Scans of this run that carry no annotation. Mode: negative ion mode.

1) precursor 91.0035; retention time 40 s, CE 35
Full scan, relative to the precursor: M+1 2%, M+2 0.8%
mass=58.2248, height=98
mass=76.7183, height=100

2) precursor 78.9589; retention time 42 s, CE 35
mass=55.5487, height=3
mass=62.6146, height=3
mass=62.9639, height=7
mass=70.1390, height=4
mass=78.9588, height=100

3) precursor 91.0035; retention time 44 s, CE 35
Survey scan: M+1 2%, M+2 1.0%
mass=50.8568, height=50
mass=53.8446, height=56
mass=56.0340, height=46
mass=59.6812, height=55
mass=72.9928, height=100
mass=80.7153, height=45
mass=88.0056, height=50
mass=88.2339, height=51

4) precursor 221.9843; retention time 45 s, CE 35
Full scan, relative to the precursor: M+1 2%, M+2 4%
mass=79.9571, height=21
mass=96.9598, height=3
mass=124.0071, height=100

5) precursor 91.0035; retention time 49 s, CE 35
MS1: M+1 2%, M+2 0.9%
mass=53.3963, height=44
mass=54.4344, height=42
mass=54.6780, height=48
mass=55.8387, height=44
mass=56.9696, height=45
mass=72.9928, height=100

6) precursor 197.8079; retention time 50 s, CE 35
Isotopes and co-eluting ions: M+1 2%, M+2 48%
mass=78.9588, height=4
mass=160.8419, height=38
mass=162.8389, height=100
mass=197.8078, height=41

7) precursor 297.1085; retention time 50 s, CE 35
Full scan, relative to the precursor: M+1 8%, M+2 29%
mass=62.9639, height=47
mass=78.9588, height=27
mass=80.9744, height=17
mass=88.0401, height=40
mass=96.9693, height=34
mass=107.9068, height=9
mass=108.8796, height=6
mass=130.0621, height=27
mass=134.8948, height=10
mass=164.8360, height=7
mass=199.0374, height=100
mass=203.0554, height=7
mass=219.2052, height=7
mass=223.9542, height=24
mass=225.9511, height=14
mass=288.7964, height=6

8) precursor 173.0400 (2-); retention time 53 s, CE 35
mass=59.3421, height=3
mass=68.8421, height=3
mass=78.9588, height=61
mass=88.3441, height=3
mass=90.1576, height=3
mass=95.0667, height=3
mass=96.9693, height=100
mass=111.0812, height=5
mass=127.8734, height=3
mass=131.0823, height=8
mass=136.8626, height=8
mass=138.8605, height=4
mass=156.5453, height=3
mass=215.7304, height=3
mass=285.5013, height=3
mass=317.6621, height=3

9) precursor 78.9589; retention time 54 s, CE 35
mass=62.9638, height=4
mass=78.9588, height=100

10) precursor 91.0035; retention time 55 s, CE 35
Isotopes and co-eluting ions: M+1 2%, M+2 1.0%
mass=51.2998, height=78
mass=52.3810, height=94
mass=60.9375, height=100
mass=73.8656, height=89
mass=79.9087, height=83

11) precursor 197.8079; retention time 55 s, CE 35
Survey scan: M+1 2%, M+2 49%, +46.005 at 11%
mass=78.9588, height=79
mass=80.9630, height=5
mass=96.9693, height=10
mass=98.9555, height=3
mass=98.9735, height=8
mass=116.9281, height=4
mass=160.8418, height=34
mass=162.8388, height=100
mass=167.0112, height=4
mass=197.8077, height=41

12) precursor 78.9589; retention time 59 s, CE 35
mass=62.9639, height=5
mass=78.9587, height=100

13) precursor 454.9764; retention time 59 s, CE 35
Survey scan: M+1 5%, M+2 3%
mass=78.9587, height=21
mass=96.9693, height=89
mass=138.9798, height=5
mass=168.9905, height=4
mass=199.0009, height=4
mass=259.0222, height=100
mass=356.9989, height=5

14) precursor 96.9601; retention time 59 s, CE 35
mass=78.9588, height=100
mass=96.9598, height=4

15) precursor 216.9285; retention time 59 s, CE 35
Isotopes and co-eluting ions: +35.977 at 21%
mass=78.9587, height=100
mass=96.9693, height=90
mass=119.0348, height=4
mass=154.8980, height=10
mass=170.8931, height=6
mass=198.9175, height=3

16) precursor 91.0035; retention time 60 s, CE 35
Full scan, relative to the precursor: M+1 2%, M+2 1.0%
mass=51.8311, height=87
mass=53.4213, height=91
mass=57.9527, height=87
mass=61.1601, height=100
mass=88.8680, height=100

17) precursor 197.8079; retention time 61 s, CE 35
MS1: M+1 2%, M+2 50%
mass=78.9587, height=45
mass=80.9630, height=3
mass=96.9693, height=4
mass=98.9734, height=4
mass=160.8417, height=35
mass=162.8388, height=100
mass=167.0111, height=5
mass=197.8077, height=39

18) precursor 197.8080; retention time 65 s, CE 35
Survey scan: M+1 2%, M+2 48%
mass=78.9588, height=13
mass=160.8418, height=37
mass=162.8388, height=100
mass=197.8077, height=39

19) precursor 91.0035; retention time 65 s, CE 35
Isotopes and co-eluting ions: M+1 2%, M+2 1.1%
mass=51.8282, height=100
mass=59.2610, height=68
mass=60.9875, height=64
mass=69.2043, height=67
mass=72.2167, height=66
mass=87.4418, height=72

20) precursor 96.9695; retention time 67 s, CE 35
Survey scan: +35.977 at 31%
mass=78.9588, height=100
mass=96.9693, height=8

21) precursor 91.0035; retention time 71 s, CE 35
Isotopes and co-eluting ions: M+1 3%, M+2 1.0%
mass=72.9928, height=100
mass=73.9953, height=54

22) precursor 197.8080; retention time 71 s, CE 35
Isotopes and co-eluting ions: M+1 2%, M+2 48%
mass=78.9588, height=20
mass=160.8418, height=39
mass=162.8388, height=100
mass=197.8078, height=39

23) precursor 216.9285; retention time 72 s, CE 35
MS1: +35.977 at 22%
mass=78.9587, height=100
mass=80.9745, height=3
mass=96.9598, height=17
mass=96.9693, height=79
mass=127.8699, height=5
mass=154.8980, height=13
mass=170.8929, height=8
mass=198.9178, height=4

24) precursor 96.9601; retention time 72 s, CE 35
mass=78.9588, height=100
mass=79.9571, height=3
mass=96.9598, height=6

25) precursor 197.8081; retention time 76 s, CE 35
mass=78.9588, height=10
mass=160.8418, height=36
mass=162.8389, height=100
mass=197.8078, height=41

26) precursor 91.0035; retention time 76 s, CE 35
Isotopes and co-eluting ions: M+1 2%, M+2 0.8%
mass=52.7727, height=85
mass=56.2090, height=90
mass=58.5364, height=100
mass=60.1663, height=96
mass=61.5304, height=84
mass=63.1660, height=82
mass=63.3109, height=84
mass=64.7834, height=84
mass=67.4824, height=77
mass=69.9869, height=98
mass=71.4191, height=91

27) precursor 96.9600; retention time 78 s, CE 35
mass=78.9588, height=100
mass=79.9571, height=4
mass=96.9599, height=8

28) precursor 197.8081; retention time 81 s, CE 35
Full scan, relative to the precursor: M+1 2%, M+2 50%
mass=78.9588, height=10
mass=160.8418, height=39
mass=162.8389, height=100
mass=197.8078, height=42

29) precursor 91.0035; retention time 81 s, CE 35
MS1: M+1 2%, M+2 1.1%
mass=57.3320, height=72
mass=58.4309, height=59
mass=66.9417, height=69
mass=72.9929, height=100
mass=75.3580, height=66

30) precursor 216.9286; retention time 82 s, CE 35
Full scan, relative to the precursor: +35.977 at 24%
mass=78.9588, height=100
mass=96.9598, height=24
mass=96.9693, height=66
mass=125.8728, height=3
mass=127.8701, height=6
mass=129.8672, height=2
mass=154.8980, height=14
mass=170.8926, height=9
mass=198.9179, height=3

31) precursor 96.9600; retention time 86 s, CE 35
mass=78.9588, height=100
mass=79.9571, height=4
mass=96.9598, height=10

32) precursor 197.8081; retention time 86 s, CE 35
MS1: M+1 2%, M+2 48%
mass=78.9588, height=7
mass=160.8419, height=37
mass=162.8389, height=100
mass=197.8078, height=41

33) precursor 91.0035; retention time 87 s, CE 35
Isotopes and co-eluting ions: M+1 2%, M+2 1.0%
mass=58.0049, height=67
mass=72.9928, height=100
mass=77.8765, height=70

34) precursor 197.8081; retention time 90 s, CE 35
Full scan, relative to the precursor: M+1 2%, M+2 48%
mass=78.9588, height=5
mass=160.8418, height=38
mass=162.8388, height=100
mass=197.8078, height=41

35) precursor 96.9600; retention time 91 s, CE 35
mass=78.9588, height=100
mass=79.9571, height=9
mass=96.9598, height=21

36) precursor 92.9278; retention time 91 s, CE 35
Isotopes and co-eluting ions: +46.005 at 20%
mass=77.4404, height=17
mass=92.9278, height=100

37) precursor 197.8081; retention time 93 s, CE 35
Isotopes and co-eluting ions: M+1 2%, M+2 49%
mass=78.9588, height=4
mass=160.8418, height=37
mass=162.8389, height=100
mass=197.8078, height=39

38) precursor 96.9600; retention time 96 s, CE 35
mass=78.9588, height=100
mass=79.9571, height=18
mass=96.9598, height=39

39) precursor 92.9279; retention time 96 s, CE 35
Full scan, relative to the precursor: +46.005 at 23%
mass=77.8383, height=17
mass=81.5715, height=17
mass=83.3039, height=15
mass=92.9277, height=100

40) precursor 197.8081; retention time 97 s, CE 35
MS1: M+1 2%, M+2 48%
mass=78.9588, height=3
mass=160.8418, height=39
mass=162.8389, height=100
mass=197.8078, height=41

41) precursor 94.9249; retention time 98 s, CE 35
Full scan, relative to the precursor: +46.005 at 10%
mass=62.9638, height=26
mass=67.0299, height=14
mass=94.9249, height=100

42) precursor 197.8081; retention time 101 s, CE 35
mass=78.9588, height=3
mass=160.8419, height=37
mass=162.8389, height=100
mass=197.8078, height=41

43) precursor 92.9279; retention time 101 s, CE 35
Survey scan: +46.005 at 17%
mass=56.5624, height=11
mass=63.1582, height=10
mass=64.7476, height=9
mass=77.7274, height=9
mass=79.8812, height=9
mass=84.5946, height=11
mass=87.7729, height=10
mass=92.9277, height=100

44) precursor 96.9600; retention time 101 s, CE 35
mass=78.9588, height=100
mass=79.9571, height=28
mass=96.9598, height=62

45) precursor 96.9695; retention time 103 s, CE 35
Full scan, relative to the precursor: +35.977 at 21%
mass=78.9588, height=100
mass=79.9571, height=29

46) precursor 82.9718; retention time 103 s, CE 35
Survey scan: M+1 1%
mass=54.1413, height=76
mass=54.9679, height=79
mass=66.9589, height=100

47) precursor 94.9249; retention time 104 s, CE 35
mass=50.0126, height=14
mass=62.9640, height=20
mass=94.9248, height=100

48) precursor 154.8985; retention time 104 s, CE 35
mass=62.9638, height=57
mass=78.9588, height=47
mass=80.9744, height=100
mass=94.9249, height=2
mass=96.9598, height=18
mass=96.9693, height=24
mass=111.0198, height=2
mass=126.9032, height=27

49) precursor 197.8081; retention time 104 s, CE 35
mass=78.9588, height=4
mass=160.8419, height=40
mass=162.8389, height=100
mass=197.8078, height=42

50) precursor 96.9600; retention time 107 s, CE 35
mass=78.9588, height=100
mass=79.9571, height=35
mass=96.9598, height=82

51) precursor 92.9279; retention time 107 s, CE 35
mass=51.1159, height=13
mass=61.4675, height=13
mass=69.2833, height=13
mass=73.1086, height=11
mass=73.5274, height=13
mass=78.1228, height=12
mass=83.6298, height=14
mass=92.9277, height=100

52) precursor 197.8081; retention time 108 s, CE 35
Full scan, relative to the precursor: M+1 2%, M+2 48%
mass=78.9588, height=4
mass=160.8419, height=38
mass=162.8389, height=100
mass=197.8078, height=40

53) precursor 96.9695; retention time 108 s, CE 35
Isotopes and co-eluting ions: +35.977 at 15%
mass=78.9588, height=100
mass=79.9571, height=37

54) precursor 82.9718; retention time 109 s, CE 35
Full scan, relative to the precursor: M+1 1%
mass=65.6689, height=83
mass=79.7732, height=91
mass=81.3609, height=100
mass=81.4382, height=95

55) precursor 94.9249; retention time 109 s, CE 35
mass=51.4926, height=19
mass=56.2927, height=17
mass=62.9639, height=30
mass=63.6716, height=17
mass=67.0298, height=23
mass=77.5484, height=19
mass=94.9247, height=100

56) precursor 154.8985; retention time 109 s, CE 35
mass=62.9638, height=56
mass=78.9587, height=50
mass=80.9744, height=100
mass=82.0296, height=3
mass=96.9598, height=21
mass=96.9693, height=23
mass=111.0197, height=5
mass=126.9033, height=30

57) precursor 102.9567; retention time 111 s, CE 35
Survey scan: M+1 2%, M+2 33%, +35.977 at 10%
mass=57.0344, height=67
mass=58.9358, height=30
mass=59.0136, height=100
mass=74.9617, height=58

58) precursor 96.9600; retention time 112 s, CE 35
mass=78.9588, height=100
mass=79.9571, height=37
mass=96.9598, height=86

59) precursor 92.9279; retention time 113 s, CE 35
mass=51.9803, height=29
mass=81.4721, height=30
mass=87.9359, height=33
mass=91.1458, height=27
mass=92.9278, height=100

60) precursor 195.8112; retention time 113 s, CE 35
mass=128.0350, height=10
mass=158.8464, height=2
mass=160.8418, height=100
mass=195.8107, height=29

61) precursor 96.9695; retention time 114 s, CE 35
mass=78.9588, height=100
mass=79.9571, height=37

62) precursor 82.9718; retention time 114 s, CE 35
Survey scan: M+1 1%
mass=64.1978, height=90
mass=64.2360, height=86
mass=76.3639, height=100
mass=79.7373, height=88

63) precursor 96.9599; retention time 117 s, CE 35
mass=78.9588, height=100
mass=79.9571, height=43
mass=96.9598, height=97

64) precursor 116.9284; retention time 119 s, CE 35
mass=71.0500, height=2
mass=73.0292, height=45
mass=99.0085, height=3
mass=99.9255, height=100
mass=116.9283, height=87

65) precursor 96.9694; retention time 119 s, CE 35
mass=78.9588, height=100
mass=79.9571, height=44

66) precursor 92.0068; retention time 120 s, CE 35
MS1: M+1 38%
mass=50.9003, height=78
mass=52.8891, height=66
mass=53.6581, height=63
mass=59.4433, height=66
mass=63.4274, height=65
mass=63.4294, height=72
mass=66.1031, height=87
mass=72.9928, height=100
mass=88.6197, height=70

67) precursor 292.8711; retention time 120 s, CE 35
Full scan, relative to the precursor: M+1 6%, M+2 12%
mass=54.0691, height=8
mass=58.0331, height=7
mass=61.9880, height=7
mass=68.9953, height=7
mass=74.0239, height=7
mass=127.8701, height=38
mass=130.0869, height=56
mass=149.9657, height=9
mass=149.9738, height=11
mass=149.9832, height=17
mass=149.9920, height=11
mass=150.0010, height=10
mass=150.0116, height=7
mass=162.8390, height=11
mass=164.8359, height=100
mass=218.1529, height=8
mass=233.0967, height=7
mass=284.8446, height=7

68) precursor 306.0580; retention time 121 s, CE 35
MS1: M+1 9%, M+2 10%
mass=61.9881, height=100

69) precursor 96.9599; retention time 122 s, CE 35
mass=78.9588, height=97
mass=79.9571, height=45
mass=96.9598, height=100

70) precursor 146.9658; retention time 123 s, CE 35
mass=61.9881, height=100
mass=102.9318, height=3

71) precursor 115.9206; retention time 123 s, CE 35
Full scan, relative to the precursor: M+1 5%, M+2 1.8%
mass=71.0136, height=56
mass=97.9310, height=25
mass=98.0245, height=14
mass=99.9255, height=100
mass=115.9203, height=76

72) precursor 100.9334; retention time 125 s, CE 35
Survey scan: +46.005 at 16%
mass=66.1801, height=100
mass=72.2467, height=100
mass=82.6138, height=89
mass=98.7950, height=98

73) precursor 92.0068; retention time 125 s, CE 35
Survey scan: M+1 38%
mass=61.4248, height=66
mass=68.1702, height=73
mass=69.5630, height=87
mass=75.8937, height=100
mass=85.0444, height=69

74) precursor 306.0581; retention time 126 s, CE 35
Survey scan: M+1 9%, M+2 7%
mass=61.9881, height=100

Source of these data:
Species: Homo sapiens
Acquired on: Thermo Fusion Tribrid Orbitrap
Clinical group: ulcerative colitis
Material: colon biopsy
Treatment: before FMT-AID
This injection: chromatography: Reversed phase; ACQUITY UPLC CSH C18 (100 x 1 mm, 1.7 um); factor: Pre-FMT; sample source: Biopsy
Study: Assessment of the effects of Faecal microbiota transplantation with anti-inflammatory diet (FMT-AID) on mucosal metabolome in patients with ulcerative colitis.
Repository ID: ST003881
